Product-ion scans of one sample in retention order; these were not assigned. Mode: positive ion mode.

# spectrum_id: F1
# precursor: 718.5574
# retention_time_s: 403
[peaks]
81.064;7
95.080;8
97.098;13
123.115;6
139.151;7
165.167;5
168.153;7
173.023;9
177.164;5
239.233;27
255.147;7
265.247;18
266.282;9
280.263;7
282.278;13
286.184;5
300.196;7
308.301;9
313.256;7
326.755;8
390.308;11
398.842;8
463.228;7
563.431;6
576.487;6
577.520;100
578.526;56
579.526;7

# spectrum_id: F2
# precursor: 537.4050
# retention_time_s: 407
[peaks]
124.086;100
133.098;71
160.079;76
260.168;68
286.185;79
339.213;58
340.270;55
481.277;71
534.390;61
535.395;50

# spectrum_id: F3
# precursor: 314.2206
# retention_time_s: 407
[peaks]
117.060;30
144.081;23
148.079;22
156.064;17
158.067;46
159.073;27
174.057;28
175.062;50
176.068;24
186.060;40
188.072;100
189.079;28
196.089;21
200.072;40
225.116;23
232.054;19
241.103;19
257.270;17
260.069;18
297.352;17
300.208;17
312.197;24

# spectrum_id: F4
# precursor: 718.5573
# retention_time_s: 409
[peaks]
71.091;8
86.110;6
93.070;6
120.968;5
122.106;5
123.107;8
151.158;7
209.991;6
239.245;6
240.252;5
265.259;4
282.283;18
295.258;6
313.273;9
314.363;6
317.161;6
325.202;5
338.676;5
339.290;19
393.286;6
574.500;5
575.502;7
577.333;3
577.516;100
578.374;3
578.527;40
579.529;6
664.930;9

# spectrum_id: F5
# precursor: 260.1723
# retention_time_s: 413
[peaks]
146.061;23
147.072;44
159.072;8
162.053;7
172.078;20
175.060;100
176.066;16
177.071;8
186.055;25
187.055;11
188.072;18
189.092;6
200.108;6
202.078;7
216.113;7
258.153;20

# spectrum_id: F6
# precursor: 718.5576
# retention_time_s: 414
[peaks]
67.055;10
81.070;10
83.085;8
86.110;7
125.132;6
135.120;16
139.151;6
240.232;9
265.250;12
276.170;5
308.293;18
312.299;6
313.277;9
314.284;6
329.250;5
339.295;9
575.503;6
577.303;3
577.521;100
578.518;41
579.529;11
580.182;6
647.331;6
683.226;7
715.527;5

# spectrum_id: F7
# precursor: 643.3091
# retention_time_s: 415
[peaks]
175.075;75
188.068;75
206.048;55
223.055;75
225.068;45
235.059;59
272.202;57
283.270;100
284.268;75
286.174;91
287.188;48
288.193;61
306.234;61
310.128;64
337.184;43
434.164;52
511.181;59
559.294;43
565.249;68
567.251;45
640.009;45
640.435;39
641.448;32

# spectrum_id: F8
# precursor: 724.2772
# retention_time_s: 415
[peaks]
108.081;4
333.030;5
359.039;9
397.106;6
399.074;7
415.113;6
415.754;4
417.114;5
418.113;5
433.121;4
493.162;6
516.594;4
550.214;4
579.512;6
595.699;4
611.136;5
627.165;6
653.162;5
667.197;17
668.210;4
669.193;4
683.230;100
684.235;52
685.230;33
686.241;11
687.225;6
721.354;8
722.366;4

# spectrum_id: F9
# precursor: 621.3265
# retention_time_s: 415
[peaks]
111.111;7
157.101;9
159.075;14
175.020;8
183.119;7
193.038;7
213.158;9
215.146;7
217.098;7
223.053;100
224.053;11
225.068;7
271.208;41
272.212;7
279.120;68
280.121;9
281.132;8
336.184;8
377.223;7
414.770;9
453.125;34
454.125;8
500.866;7
509.184;58
510.185;22
511.211;11
565.237;10
566.250;11

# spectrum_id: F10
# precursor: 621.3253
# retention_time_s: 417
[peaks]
147.022;12
147.121;14
159.086;12
175.017;13
197.137;8
213.170;28
215.144;34
223.052;85
224.062;11
227.050;13
241.062;16
267.115;17
271.209;31
272.219;8
279.121;77
280.121;17
297.124;16
298.131;7
322.020;7
335.179;15
336.172;9
397.060;19
453.124;74
454.127;11
509.183;100
510.193;28
565.253;16
619.382;9

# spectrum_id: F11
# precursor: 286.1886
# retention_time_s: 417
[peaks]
130.064;10
133.050;6
146.057;25
156.086;8
159.073;15
162.061;11
172.078;13
174.077;8
175.064;100
176.072;8
177.072;8
177.972;6
184.075;8
185.082;8
186.058;98
187.059;35
188.068;43
189.077;24
190.093;11
191.960;6
198.084;6
200.075;10
201.078;10
202.090;24
228.100;7
230.117;7
284.172;7
284.322;9

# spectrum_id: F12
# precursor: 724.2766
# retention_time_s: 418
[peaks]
212.131;6
257.188;5
279.112;7
286.185;4
297.124;5
333.029;15
351.054;4
359.043;12
361.046;6
385.107;5
388.259;6
397.101;7
415.113;9
433.111;8
549.222;4
623.314;6
627.171;17
628.161;4
643.316;7
667.211;6
668.198;7
669.188;5
683.238;100
684.243;19
685.232;23
686.232;9
686.431;7
722.388;5

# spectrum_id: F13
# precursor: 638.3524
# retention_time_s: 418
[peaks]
129.063;11
147.026;8
175.015;9
215.144;15
223.050;48
224.053;19
241.202;17
244.998;17
271.206;38
275.155;8
279.116;51
283.257;14
286.195;13
297.135;10
309.270;9
335.081;8
335.180;39
336.179;35
433.161;11
442.894;11
453.127;17
454.125;11
509.185;100
510.189;28
528.220;9
565.257;26
621.314;21
622.311;10

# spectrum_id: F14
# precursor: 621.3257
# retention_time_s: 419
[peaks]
147.122;7
159.080;18
175.022;11
194.050;8
215.146;14
219.174;7
223.053;100
224.055;10
241.070;14
241.189;6
242.073;6
270.920;6
271.206;15
277.124;7
279.116;66
280.128;7
283.205;6
296.091;7
297.121;16
312.197;10
335.181;25
335.279;6
406.233;10
453.124;22
509.187;71
510.191;8
579.429;8
619.383;11

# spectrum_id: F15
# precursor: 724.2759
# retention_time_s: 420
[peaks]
226.952;2
228.948;2
279.106;4
286.173;2
331.067;2
333.033;3
349.061;4
359.044;9
381.061;2
382.059;2
398.104;3
399.081;3
415.110;10
433.115;4
533.167;3
549.216;2
579.533;2
600.749;3
627.175;3
628.177;5
629.168;2
667.193;11
668.194;9
669.186;6
683.233;100
684.234;21
685.229;30
686.228;8

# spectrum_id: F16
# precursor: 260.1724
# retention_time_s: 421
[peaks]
143.073;15
146.058;36
147.071;31
159.071;10
164.063;15
175.062;100
176.074;14
183.067;12
186.060;30
188.069;49
189.074;11
258.149;11

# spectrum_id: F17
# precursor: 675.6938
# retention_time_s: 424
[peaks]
83.085;4
97.097;8
100.074;3
107.083;3
109.104;5
111.112;7
114.093;3
123.122;3
135.118;5
142.121;5
149.130;5
156.138;4
167.149;3
171.175;3
177.164;5
181.163;3
191.183;4
198.185;4
209.188;3
219.197;4
239.235;3
254.241;8
268.263;6
303.299;12
321.315;31
338.343;100
339.345;20
340.344;4

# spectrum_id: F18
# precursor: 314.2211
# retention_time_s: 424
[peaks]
144.134;15
146.069;18
147.067;25
160.078;24
173.073;15
175.065;100
176.071;12
186.057;27
187.055;36
188.065;19
189.065;13
191.060;15
201.073;18
202.109;7
213.106;11
229.111;11
230.116;15
266.864;10
285.052;24
312.202;24
312.329;39

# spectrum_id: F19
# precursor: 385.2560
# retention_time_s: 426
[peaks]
102.012;20
118.973;6
142.121;2
160.995;74
162.001;3
162.993;8
184.951;3
197.187;2
215.148;3
273.120;100
274.114;20
275.120;7
325.328;3
383.262;4

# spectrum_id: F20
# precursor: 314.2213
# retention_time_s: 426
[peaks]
146.059;36
147.068;19
159.064;22
174.055;70
174.923;20
175.061;100
176.067;36
186.053;13
187.063;39
188.066;87
189.074;61
199.090;12
200.066;13
216.093;13
228.908;20
229.240;19
240.133;25
244.130;16
258.230;18
279.899;17
283.145;24
284.160;18
312.196;28
312.331;11

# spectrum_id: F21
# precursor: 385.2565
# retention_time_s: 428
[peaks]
102.011;21
118.973;12
126.039;3
160.995;54
161.999;3
162.989;4
231.100;2
273.122;100
274.124;16
275.117;8

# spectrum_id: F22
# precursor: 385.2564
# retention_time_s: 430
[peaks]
102.010;25
102.112;3
104.006;3
113.135;2
118.974;9
119.974;2
128.029;5
143.966;2
160.996;74
161.996;6
162.989;6
163.076;2
174.047;3
218.057;3
253.947;2
263.109;2
273.123;100
274.125;11
275.121;9
276.103;2
380.238;2
382.277;3

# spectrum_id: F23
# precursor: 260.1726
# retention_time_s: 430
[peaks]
106.063;9
130.071;6
145.085;8
146.069;11
147.067;23
148.056;5
158.064;9
159.068;8
162.052;4
175.063;100
176.064;35
186.053;15
187.095;6
188.072;24
189.081;4
200.117;5
258.143;15

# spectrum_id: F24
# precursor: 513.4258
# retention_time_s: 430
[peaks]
113.135;67
172.111;87
191.175;87
198.093;67
212.112;79
219.216;49
258.149;100
260.173;38
261.169;49
287.188;72
307.094;87
493.462;69
510.901;69
511.396;82

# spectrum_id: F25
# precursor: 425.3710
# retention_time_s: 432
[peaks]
123.122;18
182.016;14
286.195;14
324.329;18
365.199;14
407.277;18
423.328;100

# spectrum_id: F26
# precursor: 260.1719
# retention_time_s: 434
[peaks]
146.061;16
147.064;11
148.079;5
159.069;11
162.044;7
174.053;10
174.174;6
175.062;100
175.888;4
176.065;25
177.071;5
186.090;10
187.073;5
188.080;10
189.078;9
202.096;6
208.203;8
214.093;4
215.130;5
258.149;18

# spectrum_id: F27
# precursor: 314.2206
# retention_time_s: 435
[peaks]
146.056;68
147.064;53
155.142;32
160.070;32
162.060;36
172.077;36
174.048;32
175.064;29
186.053;87
187.055;37
188.076;46
189.068;100
199.063;36
202.087;29
210.084;33
214.121;46
268.207;49
269.223;39
312.213;18
312.337;32

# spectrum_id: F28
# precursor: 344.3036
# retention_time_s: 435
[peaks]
114.093;14
181.131;13
188.094;10
244.180;12
245.174;12
258.180;16
271.256;14
286.195;10
291.155;15
304.207;10
314.247;48
316.264;14
328.262;100
329.271;29
340.234;10
341.298;11
342.242;24

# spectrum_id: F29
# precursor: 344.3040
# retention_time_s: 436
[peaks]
123.116;26
158.157;16
175.062;26
202.119;12
204.140;17
230.155;26
240.226;16
252.031;19
287.242;18
313.234;15
314.251;68
315.246;17
328.273;100
329.268;95
330.268;13
342.254;43

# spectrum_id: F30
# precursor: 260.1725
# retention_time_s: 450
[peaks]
146.063;16
147.067;21
175.063;100
186.053;36
188.071;26
199.116;17
202.077;12

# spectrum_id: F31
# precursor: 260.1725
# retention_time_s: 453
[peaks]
131.068;16
146.057;43
147.064;17
159.071;21
175.061;100
176.075;18
186.068;22
188.065;34
217.153;12
258.158;15

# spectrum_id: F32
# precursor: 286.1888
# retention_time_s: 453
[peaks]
146.057;64
147.087;24
158.060;34
175.063;77
176.067;32
184.067;28
186.057;100
187.054;49
188.073;31
189.073;21
201.078;23
202.088;25
215.091;24

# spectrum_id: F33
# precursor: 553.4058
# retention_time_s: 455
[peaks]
156.087;4
260.169;4
263.197;18
264.194;3
272.200;6
288.180;5
289.177;4
298.331;5
312.184;5
313.178;100
314.180;18
315.164;3
326.880;6
382.812;7
512.397;5
515.316;4
550.507;7
550.623;12
551.336;2
551.464;7
551.632;8

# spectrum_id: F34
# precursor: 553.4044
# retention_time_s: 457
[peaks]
163.149;7
263.200;16
264.204;8
270.187;16
271.170;6
282.174;10
286.172;8
287.175;8
298.347;11
313.183;100
314.178;35
315.175;6
351.301;6
550.618;41
551.375;21
551.623;25
551.829;5

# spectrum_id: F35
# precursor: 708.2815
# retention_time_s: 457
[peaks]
271.202;8
277.228;5
279.110;7
299.026;30
301.027;12
315.036;5
317.037;11
320.026;5
333.049;13
335.034;5
335.137;5
383.087;8
385.086;11
399.093;8
401.075;5
409.109;5
415.110;6
417.129;5
433.119;6
464.041;5
587.262;7
611.175;5
651.204;21
653.204;16
667.233;100
667.755;6
668.234;48
669.233;50

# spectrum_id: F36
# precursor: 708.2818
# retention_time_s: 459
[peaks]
219.086;3
260.169;3
279.118;5
299.029;6
315.049;9
317.045;7
333.070;12
335.038;7
343.044;3
383.078;13
384.084;5
399.079;3
417.113;5
433.120;6
445.033;3
463.058;4
597.128;5
611.175;4
637.146;3
651.201;17
652.217;4
653.201;10
667.234;100
668.232;28
669.233;41
670.227;7
671.217;7
687.236;4

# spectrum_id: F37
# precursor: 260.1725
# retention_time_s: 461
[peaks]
128.043;17
131.047;13
146.061;37
147.064;24
148.071;27
159.072;10
160.078;18
170.060;12
172.077;10
175.062;100
176.068;18
177.071;12
187.064;17
188.074;65
200.062;13
215.120;13
226.121;15

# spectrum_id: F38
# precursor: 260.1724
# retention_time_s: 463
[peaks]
132.092;25
146.061;52
147.066;20
148.071;39
175.065;100
176.079;26
186.051;41
187.059;17
188.075;19
189.065;22
190.083;19
245.107;27

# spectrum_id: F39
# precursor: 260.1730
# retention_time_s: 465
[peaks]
130.071;19
146.058;28
147.068;37
159.072;14
172.072;20
175.063;100
176.072;25
186.054;24
188.069;18
258.144;15

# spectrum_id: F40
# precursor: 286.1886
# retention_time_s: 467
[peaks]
106.070;6
130.079;7
132.078;6
136.026;9
146.055;16
147.066;9
162.053;8
174.057;8
175.064;34
186.061;44
188.080;16
189.079;8
200.072;7
201.083;6
202.092;12
214.073;11
226.112;9
268.211;6
284.162;6
284.334;5
286.185;100

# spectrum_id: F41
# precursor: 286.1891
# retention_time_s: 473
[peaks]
133.045;21
146.062;59
147.066;33
162.070;19
174.055;14
175.063;81
183.169;16
186.056;100
187.063;14
200.079;39
202.086;14
216.093;13
242.101;15
284.305;10

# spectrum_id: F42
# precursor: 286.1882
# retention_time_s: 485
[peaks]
132.041;35
147.068;10
159.063;17
174.056;30
175.063;100
176.063;26
186.056;78
187.064;17
200.071;24
202.087;17
214.084;18
228.147;35
284.182;19
284.289;31

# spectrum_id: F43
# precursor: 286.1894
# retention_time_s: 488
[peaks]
92.053;12
132.085;11
143.073;10
146.059;10
147.072;15
172.119;13
174.166;11
175.065;50
176.072;16
184.077;14
186.055;100
188.072;8
189.080;13
200.087;10
202.087;17
240.232;11
241.073;12
284.313;12

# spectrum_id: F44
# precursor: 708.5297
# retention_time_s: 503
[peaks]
147.110;9
182.988;10
251.039;6
383.136;15
384.148;7
439.202;39
440.253;11
495.266;94
496.262;40
497.261;9
498.265;5
551.325;79
552.335;6
553.338;11
607.394;100
608.390;39
609.369;9
643.230;10
663.451;66
664.441;20
665.419;6
705.465;7

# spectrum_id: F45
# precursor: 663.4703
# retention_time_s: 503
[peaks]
147.118;6
307.103;9
327.080;14
383.144;20
384.139;5
385.136;5
434.122;4
437.168;5
439.203;68
440.210;14
450.150;7
484.187;5
489.263;6
494.422;5
495.263;100
496.143;3
496.274;18
497.257;7
523.378;5
551.076;6
551.325;55
552.326;30
553.374;4
607.388;29
608.392;16
647.408;5

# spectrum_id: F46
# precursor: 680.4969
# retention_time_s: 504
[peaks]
134.173;4
147.110;5
251.033;6
261.322;5
307.108;4
308.143;4
363.180;4
383.141;32
384.148;4
397.250;7
439.197;63
440.200;16
440.895;3
445.753;5
495.262;100
496.268;26
497.277;6
551.321;64
551.510;3
552.330;19
553.338;8
607.381;48
608.389;9
609.366;4
663.438;16
664.452;10
665.447;5
677.447;3

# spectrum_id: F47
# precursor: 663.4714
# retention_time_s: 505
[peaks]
147.118;4
158.959;3
251.040;5
257.146;5
308.099;4
318.342;3
327.078;15
363.181;3
364.202;4
383.137;22
384.140;4
385.149;3
439.204;49
440.200;10
495.263;100
496.259;23
512.732;4
551.324;68
551.549;3
551.721;3
552.327;25
553.352;9
607.377;11
608.390;8
661.416;4

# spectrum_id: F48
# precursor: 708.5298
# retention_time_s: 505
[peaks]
148.125;7
206.844;6
251.050;4
277.134;4
327.078;7
363.157;6
383.150;11
385.137;6
432.995;4
439.201;55
440.196;16
474.254;5
494.898;4
495.012;4
495.265;100
496.264;44
497.264;6
551.326;70
552.333;32
553.325;11
607.107;4
607.387;98
608.401;19
609.398;12
663.447;41
664.458;16
665.467;7

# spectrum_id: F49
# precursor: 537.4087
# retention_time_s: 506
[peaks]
537.394;100

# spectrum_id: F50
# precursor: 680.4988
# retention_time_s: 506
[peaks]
147.122;5
307.104;5
327.075;7
383.134;17
384.143;8
419.507;3
438.143;4
439.198;65
440.208;15
441.207;3
495.265;100
496.269;46
496.396;5
497.269;6
504.332;3
538.403;7
551.331;73
552.331;34
553.355;6
599.202;5
607.391;83
608.385;17
609.386;4
631.390;3
662.951;2
663.455;16
664.457;15
665.463;7

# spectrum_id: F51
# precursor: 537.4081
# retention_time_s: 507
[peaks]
369.196;78
370.192;53
470.944;100
514.337;53
520.557;73

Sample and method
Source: Pseudomonas aeruginosa
Instrument: microTOF LC
Preparation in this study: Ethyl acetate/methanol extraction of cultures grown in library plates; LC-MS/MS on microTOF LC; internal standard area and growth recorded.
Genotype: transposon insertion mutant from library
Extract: ethyl acetate/methanol
Strain: PA14
Study: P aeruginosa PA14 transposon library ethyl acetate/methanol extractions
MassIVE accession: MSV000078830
